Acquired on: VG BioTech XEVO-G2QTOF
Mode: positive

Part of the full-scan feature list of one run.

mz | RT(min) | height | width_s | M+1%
118.943 | 0.07 | 5.0e2 | 2 | -
186.960 | 0.09 | 5.1e2 | 1 | -
186.950 | 0.09 | 5.0e2 | 1 | -
186.958 | 0.11 | 6.8e2 | 1 | -
135.947 | 0.13 | 5.5e2 | 1 | -
158.002 | 0.17 | 4.5e2 | 4 | -
159.965 | 0.21 | 4.2e2 | 1 | -
143.957 | 0.22 | 4.6e2 | 1 | -
163.940 | 0.22 | 4.2e2 | 1 | -
113.965 | 0.22 | 5.3e2 | 2 | -
182.983 | 0.23 | 6.2e2 | 1 | -
186.956 | 0.24 | 8.7e2 | 6 | -
163.941 | 0.26 | 4.4e2 | 1 | -
143.959 | 0.26 | 4.4e2 | 1 | -
158.002 | 0.27 | 5.2e2 | 3 | -
113.963 | 0.31 | 6.5e2 | 8 | 12
143.957 | 0.32 | 4.1e2 | 1 | -
159.966 | 0.32 | 5.1e2 | 5 | -
158.003 | 0.32 | 4.1e2 | 4 | -
186.956 | 0.40 | 1.0e3 | 10 | -
182.985 | 0.41 | 5.7e2 | 5 | 11
113.962 | 0.44 | 4.4e2 | 1 | -
182.985 | 0.47 | 5.2e2 | 2 | -
186.954 | 0.48 | 7.1e2 | 2 | -
159.968 | 0.48 | 4.9e2 | 1 | -
159.967 | 0.50 | 5.7e2 | 1 | -
186.954 | 0.51 | 8.1e2 | 1 | -
159.962 | 0.51 | 4.4e2 | 1 | -
128.950 | 0.57 | 7.4e2 | 4 | -
135.945 | 0.59 | 7.2e2 | 7 | -
182.985 | 0.59 | 6.2e2 | 1 | -
158.002 | 0.60 | 4.3e2 | 8 | -
159.966 | 0.64 | 4.7e2 | 2 | -
128.950 | 0.65 | 6.7e2 | 2 | -
113.961 | 0.68 | 4.6e2 | 2 | -
182.984 | 0.68 | 5.1e2 | 3 | -
163.939 | 0.68 | 5.0e2 | 2 | -
186.954 | 0.69 | 6.3e2 | 1 | 12
113.964 | 0.69 | 4.9e2 | 1 | -
153.029 | 0.70 | 4.3e2 | 1 | -
412.921 | 0.72 | 4.9e2 | 1 | -
638.878 | 0.72 | 1.0e3 | 0 | -
239.970 | 0.72 | 4.9e2 | 1 | -
524.909 | 0.72 | 7.0e2 | 1 | -
642.897 | 0.73 | 7.0e2 | 1 | -
643.890 | 0.73 | 4.2e2 | 1 | -
157.015 | 0.73 | 6.2e2 | 4 | -
613.887 | 0.73 | 5.3e2 | 1 | -
356.931 | 0.73 | 4.9e2 | 1 | -
527.903 | 0.73 | 4.5e2 | 1 | -
398.896 | 0.73 | 4.5e2 | 1 | -
413.928 | 0.73 | 4.1e2 | 1 | -
314.953 | 0.73 | 8.8e2 | 1 | -
123.040 | 0.73 | 4.8e2 | 4 | -
239.965 | 0.74 | 7.8e2 | 1 | -
582.875 | 0.74 | 4.1e2 | 2 | -
426.897 | 0.74 | 4.5e2 | 1 | -
527.912 | 0.74 | 4.2e2 | 1 | -
220.982 | 0.74 | 1.1e3 | 2 | -
585.890 | 0.74 | 6.5e2 | 2 | -
424.960 | 0.74 | 4.5e2 | 1 | -
584.906 | 0.74 | 4.4e2 | 2 | -
354.933 | 0.74 | 1.1e3 | 3 | -
496.907 | 0.74 | 1.0e3 | 3 | -
386.922 | 0.74 | 9.1e2 | 1 | -
356.929 | 0.74 | 7.2e2 | 2 | -
469.912 | 0.74 | 4.3e2 | 1 | -
413.871 | 0.74 | 6.7e2 | 2 | -
158.011 | 0.74 | 6.5e2 | 3 | -
453.902 | 0.75 | 5.6e2 | 2 | -
586.888 | 0.75 | 4.1e2 | 2 | -
525.902 | 0.75 | 1.1e3 | 3 | -
643.881 | 0.75 | 1.1e3 | 1 | 64
296.945 | 0.75 | 8.8e2 | 1 | -
452.908 | 0.75 | 8.1e2 | 1 | -
868.848 | 0.75 | 4.7e2 | 2 | -
698.873 | 0.75 | 4.7e2 | 2 | -
528.908 | 0.75 | 4.4e2 | 1 | -
107.001 | 0.75 | 6.7e2 | 3 | -
400.904 | 0.75 | 6.6e2 | 3 | -
582.885 | 0.75 | 7.9e2 | 1 | -
450.913 | 0.75 | 4.7e2 | 1 | -
605.865 | 0.75 | 4.1e2 | 2 | 41
267.010 | 0.75 | 4.0e2 | 2 | -
243.000 | 0.75 | 1.0e3 | 3 | -
296.941 | 0.75 | 1.0e3 | 4 | -
498.906 | 0.75 | 1.0e3 | 4 | -
582.894 | 0.75 | 8.5e2 | 3 | -
100.024 | 0.75 | 6.3e2 | 2 | -
644.868 | 0.75 | 5.1e2 | 1 | -
316.952 | 0.75 | 4.6e2 | 4 | -
219.984 | 0.76 | 1.1e3 | 3 | -
614.889 | 0.76 | 6.2e2 | 1 | 51
726.865 | 0.76 | 4.9e2 | 1 | -
186.957 | 0.76 | 4.7e2 | 3 | -
146.165 | 0.76 | 1.2e3 | 4 | -
88.990 | 0.76 | 1.1e3 | 4 | -
583.894 | 0.76 | 9.8e2 | 2 | -
468.911 | 0.76 | 6.3e2 | 3 | 50
113.009 | 0.76 | 6.1e2 | 4 | -
